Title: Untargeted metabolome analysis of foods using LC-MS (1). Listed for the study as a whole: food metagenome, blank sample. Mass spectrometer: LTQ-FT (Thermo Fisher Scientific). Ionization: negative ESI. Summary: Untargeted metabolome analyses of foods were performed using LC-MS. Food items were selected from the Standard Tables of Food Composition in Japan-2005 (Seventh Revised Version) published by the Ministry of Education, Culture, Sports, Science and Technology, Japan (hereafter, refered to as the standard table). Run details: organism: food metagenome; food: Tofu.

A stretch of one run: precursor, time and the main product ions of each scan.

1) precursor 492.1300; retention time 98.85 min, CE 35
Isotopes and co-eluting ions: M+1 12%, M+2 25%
strong (>30%): 454.235 455.259 456.236

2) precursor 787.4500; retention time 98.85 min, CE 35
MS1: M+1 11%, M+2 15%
strong (>30%): 456.275
medium (5-30%): 454.220 455.476 457.246 748.554 750.484 751.539
weak (<5%): 441.240 749.499

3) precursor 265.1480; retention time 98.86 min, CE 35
strong (>30%): 96.858
weak (<5%): 220.825 246.888

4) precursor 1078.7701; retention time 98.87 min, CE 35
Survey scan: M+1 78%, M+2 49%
strong (>30%): 748.495 749.568 750.612
weak (<5%): 735.654

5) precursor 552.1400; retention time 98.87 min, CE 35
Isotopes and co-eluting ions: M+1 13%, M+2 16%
strong (>30%): 221.856 455.269 456.233
medium (5-30%): 203.939 219.952 454.164 506.263 507.350 514.390 516.246

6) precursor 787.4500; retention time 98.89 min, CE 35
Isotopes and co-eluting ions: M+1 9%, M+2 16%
strong (>30%): 456.237
medium (5-30%): 454.356 455.412 457.265 748.580 750.524
weak (<5%): 441.259 749.560 751.583

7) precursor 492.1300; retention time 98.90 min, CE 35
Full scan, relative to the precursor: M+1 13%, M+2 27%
strong (>30%): 454.278 455.243 456.221

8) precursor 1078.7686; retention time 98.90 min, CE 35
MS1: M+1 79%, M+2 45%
strong (>30%): 749.557 750.582
medium (5-30%): 748.518
weak (<5%): 496.337 796.244 1042.165

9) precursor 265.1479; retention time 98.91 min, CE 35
strong (>30%): 80.007 237.031 246.980
medium (5-30%): 120.967 165.069 209.037 221.153 223.091 245.303 249.303

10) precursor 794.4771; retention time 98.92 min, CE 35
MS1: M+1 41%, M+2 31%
strong (>30%): 749.529
medium (5-30%): 748.453
weak (<5%): 446.033 464.122 465.332 495.116 496.346 731.031 742.205 777.071

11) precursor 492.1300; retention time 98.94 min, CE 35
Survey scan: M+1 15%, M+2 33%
strong (>30%): 454.295 455.390 456.250

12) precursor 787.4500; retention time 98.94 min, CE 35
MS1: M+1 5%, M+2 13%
strong (>30%): 456.228
medium (5-30%): 454.261 455.406 457.301 748.475 750.530
weak (<5%): 441.364 749.523 751.571

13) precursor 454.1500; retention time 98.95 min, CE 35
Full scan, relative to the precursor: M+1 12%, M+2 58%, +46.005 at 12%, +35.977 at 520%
strong (>30%): 200.808
medium (5-30%): 407.341 419.361 439.193
weak (<5%): 201.898 215.928 408.372 417.434 435.395 436.462

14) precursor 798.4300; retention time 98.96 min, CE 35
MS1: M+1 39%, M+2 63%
strong (>30%): 454.252 468.161 751.530 752.639 762.496
medium (5-30%): 439.216 494.884 498.139 780.208 781.415

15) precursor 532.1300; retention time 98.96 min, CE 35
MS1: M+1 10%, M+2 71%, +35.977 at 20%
strong (>30%): 496.233
medium (5-30%): 242.873 243.911 257.895 285.062 480.313 481.304 495.338 497.322 514.267

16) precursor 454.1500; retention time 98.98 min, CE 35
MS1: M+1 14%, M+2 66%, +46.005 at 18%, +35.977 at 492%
strong (>30%): 200.798
medium (5-30%): 407.352 408.369 419.322 439.264
weak (<5%): 201.907 215.956 218.910 257.053 417.425

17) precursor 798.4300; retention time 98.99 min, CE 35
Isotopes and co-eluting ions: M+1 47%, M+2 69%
strong (>30%): 454.200 468.182 751.482 752.641 762.699
medium (5-30%): 762.068
weak (<5%): 432.270 455.028 530.470 734.542

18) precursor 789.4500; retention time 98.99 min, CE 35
strong (>30%): 279.263 456.225 457.236 458.204
medium (5-30%): 329.346 459.203 750.524 751.552 752.498
weak (<5%): 526.351

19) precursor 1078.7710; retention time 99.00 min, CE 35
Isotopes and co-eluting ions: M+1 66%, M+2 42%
strong (>30%): 749.829 750.558
medium (5-30%): 748.565
weak (<5%): 592.360 735.372 747.438 751.199 798.751 984.840 1019.663

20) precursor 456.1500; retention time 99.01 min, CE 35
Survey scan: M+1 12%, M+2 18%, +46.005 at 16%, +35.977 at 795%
strong (>30%): 202.920
medium (5-30%): 200.806 202.046 409.380 419.298 420.260 421.372 437.139 440.427 441.321

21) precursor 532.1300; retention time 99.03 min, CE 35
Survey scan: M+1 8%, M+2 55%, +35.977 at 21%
strong (>30%): 496.236
medium (5-30%): 242.918 243.871 257.940 284.952 298.998 494.257 495.392 497.305 514.217

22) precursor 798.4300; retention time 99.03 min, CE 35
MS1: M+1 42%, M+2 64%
strong (>30%): 454.275 468.160 751.486
medium (5-30%): 453.267 752.537 761.953 762.645
weak (<5%): 432.292 466.327 495.318

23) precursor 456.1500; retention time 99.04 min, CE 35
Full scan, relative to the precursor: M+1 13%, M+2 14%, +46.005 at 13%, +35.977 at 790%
strong (>30%): 202.831 419.288 441.260
medium (5-30%): 200.908 201.868 420.225 421.341 440.246
weak (<5%): 217.877 436.755

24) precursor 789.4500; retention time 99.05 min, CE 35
strong (>30%): 279.337 329.344 456.249 457.288 458.216 459.204
medium (5-30%): 526.428 750.550 751.581 752.586

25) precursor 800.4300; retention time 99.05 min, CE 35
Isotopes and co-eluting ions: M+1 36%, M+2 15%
strong (>30%): 456.275 470.229
medium (5-30%): 441.215 454.357 455.228 468.171 469.348 762.514 763.753 764.465

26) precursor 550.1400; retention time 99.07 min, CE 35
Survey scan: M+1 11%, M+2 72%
strong (>30%): 219.850 454.174
medium (5-30%): 201.906 514.128 532.209
weak (<5%): 166.891 505.292 506.127 512.344 531.205

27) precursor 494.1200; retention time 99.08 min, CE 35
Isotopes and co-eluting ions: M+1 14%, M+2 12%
strong (>30%): 456.262 457.274 458.210
medium (5-30%): 455.241 479.391
weak (<5%): 240.926 448.387 459.179 475.402 477.292

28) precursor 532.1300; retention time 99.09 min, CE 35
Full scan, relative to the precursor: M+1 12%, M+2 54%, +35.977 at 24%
strong (>30%): 496.220
medium (5-30%): 242.961 243.912 284.981 481.340 494.115 495.233 497.229 501.202 514.262

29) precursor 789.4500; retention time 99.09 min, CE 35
strong (>30%): 456.270 457.272 458.278
medium (5-30%): 279.239 329.345 459.333 742.436 750.461 751.505 752.471

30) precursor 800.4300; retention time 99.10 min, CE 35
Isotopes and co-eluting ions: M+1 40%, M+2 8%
strong (>30%): 454.179 456.244 468.122 469.188 470.274 764.481
medium (5-30%): 455.228 753.452 754.450 763.526

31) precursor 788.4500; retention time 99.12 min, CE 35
strong (>30%): 456.170 457.210 458.211
medium (5-30%): 279.240 329.361 454.266 749.535 750.571 751.552 752.547

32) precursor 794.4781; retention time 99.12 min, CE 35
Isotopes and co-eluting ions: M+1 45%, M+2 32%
strong (>30%): 748.639 749.639
medium (5-30%): 731.026
weak (<5%): 446.052 464.110 465.300 495.310 496.474 513.279 777.038

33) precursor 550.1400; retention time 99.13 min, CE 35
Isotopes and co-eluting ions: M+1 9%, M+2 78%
strong (>30%): 219.865 454.272 514.251
medium (5-30%): 201.888
weak (<5%): 166.980 503.338 504.313 505.577 531.448 532.287

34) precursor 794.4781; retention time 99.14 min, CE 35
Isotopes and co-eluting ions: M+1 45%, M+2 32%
strong (>30%): 750.543
medium (5-30%): 466.419 749.723
weak (<5%): 452.277 454.346 465.737 497.352 748.710 758.341 778.580

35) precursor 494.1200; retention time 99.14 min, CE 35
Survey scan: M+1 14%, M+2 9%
strong (>30%): 456.253 457.214 458.192
medium (5-30%): 455.497 479.341
weak (<5%): 204.853 241.046 475.393 476.313 477.370

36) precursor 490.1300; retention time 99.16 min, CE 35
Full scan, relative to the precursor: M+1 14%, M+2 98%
strong (>30%): 454.187
weak (<5%): 452.265

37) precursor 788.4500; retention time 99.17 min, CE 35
strong (>30%): 456.253 457.215 458.262
medium (5-30%): 279.247 329.294 455.398 749.497 750.533 751.597 752.516

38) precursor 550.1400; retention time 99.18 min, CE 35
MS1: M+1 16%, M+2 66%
strong (>30%): 219.902 454.168
medium (5-30%): 201.792 514.265
weak (<5%): 166.882 477.277 505.312 531.454 532.334 533.382

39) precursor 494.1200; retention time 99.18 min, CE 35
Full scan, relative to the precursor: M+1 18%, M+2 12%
strong (>30%): 455.394 456.301 457.226 458.235
medium (5-30%): 479.387
weak (<5%): 202.913 475.491 476.366 477.357 478.688

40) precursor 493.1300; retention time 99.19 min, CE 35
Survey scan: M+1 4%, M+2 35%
strong (>30%): 454.246 455.476 456.257 457.240
weak (<5%): 448.829 475.411

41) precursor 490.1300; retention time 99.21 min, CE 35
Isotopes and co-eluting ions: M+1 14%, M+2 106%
strong (>30%): 454.211
weak (<5%): 443.413 452.336

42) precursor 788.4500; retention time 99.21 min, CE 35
strong (>30%): 456.248 457.223 458.302
medium (5-30%): 329.329 454.192 455.387 749.543 750.553 751.560 752.542

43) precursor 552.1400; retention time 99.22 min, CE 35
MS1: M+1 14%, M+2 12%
strong (>30%): 221.898 455.300 456.273
medium (5-30%): 219.955 221.099 454.192 507.339 514.193 515.290 516.310

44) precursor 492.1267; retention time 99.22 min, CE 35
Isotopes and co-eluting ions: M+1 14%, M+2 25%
strong (>30%): 454.227 456.238 457.252
medium (5-30%): 455.245
weak (<5%): 475.290 477.170

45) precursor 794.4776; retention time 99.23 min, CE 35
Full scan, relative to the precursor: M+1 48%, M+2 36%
strong (>30%): 748.610 749.556
weak (<5%): 420.783 464.247 465.260 495.325 496.334 730.918 751.268 777.139

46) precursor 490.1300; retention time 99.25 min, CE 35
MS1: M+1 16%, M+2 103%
strong (>30%): 454.207
weak (<5%): 443.204 452.311

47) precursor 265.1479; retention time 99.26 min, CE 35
strong (>30%): 96.894
weak (<5%): 246.864

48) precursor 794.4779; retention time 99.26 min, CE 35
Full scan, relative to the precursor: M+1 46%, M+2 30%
strong (>30%): 749.547 750.627
medium (5-30%): 466.232
weak (<5%): 452.293 464.169 465.184 496.121 759.760 760.559 778.161

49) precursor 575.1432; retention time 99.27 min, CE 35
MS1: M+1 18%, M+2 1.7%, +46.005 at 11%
strong (>30%): 531.146
medium (5-30%): 501.137 530.398
weak (<5%): 457.345 475.095 478.239 487.086 519.130 529.260 556.270

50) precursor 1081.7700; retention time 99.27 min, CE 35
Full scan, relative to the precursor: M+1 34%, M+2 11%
strong (>30%): 749.604 750.575 751.503
medium (5-30%): 748.579
weak (<5%): 497.310 735.600 869.594 1016.530 1045.756 1064.285

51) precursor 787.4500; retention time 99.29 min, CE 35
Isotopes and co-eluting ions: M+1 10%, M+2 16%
strong (>30%): 456.233
medium (5-30%): 454.245 455.416 457.188 748.475 750.516
weak (<5%): 441.281 749.513 751.501

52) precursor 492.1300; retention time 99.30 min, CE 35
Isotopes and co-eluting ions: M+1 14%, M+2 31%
strong (>30%): 454.253 455.259 456.206

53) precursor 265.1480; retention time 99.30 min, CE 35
strong (>30%): 96.910
weak (<5%): 247.101

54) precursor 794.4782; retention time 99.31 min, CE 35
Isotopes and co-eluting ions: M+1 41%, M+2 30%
strong (>30%): 749.775 750.626
medium (5-30%): 466.106
weak (<5%): 496.556 497.347 735.639 748.794 760.426 778.568 781.161

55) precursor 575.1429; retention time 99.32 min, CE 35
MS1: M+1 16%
strong (>30%): 519.350 520.445 531.234
medium (5-30%): 243.875 478.395 521.664 530.571 538.469 556.380 557.353

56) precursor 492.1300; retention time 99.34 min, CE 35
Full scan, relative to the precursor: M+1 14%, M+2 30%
strong (>30%): 454.223 455.261 456.222

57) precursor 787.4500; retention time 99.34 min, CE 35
strong (>30%): 456.127
medium (5-30%): 454.260 457.187 750.535 751.615
weak (<5%): 441.311 748.530 749.571

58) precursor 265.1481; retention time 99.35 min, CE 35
strong (>30%): 222.947 246.864
medium (5-30%): 152.821 182.916 192.176 194.904 221.033 227.080 236.790 251.050

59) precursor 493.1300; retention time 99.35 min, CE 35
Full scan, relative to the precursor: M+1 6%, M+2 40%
strong (>30%): 454.234 455.224 456.254 457.212
weak (<5%): 447.262 458.173 459.537 474.418 475.346

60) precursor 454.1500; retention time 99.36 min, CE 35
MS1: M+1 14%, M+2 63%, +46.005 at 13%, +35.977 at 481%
strong (>30%): 200.813
medium (5-30%): 407.358 408.368 419.403 439.319
weak (<5%): 201.902 215.905 417.337 435.434 436.217
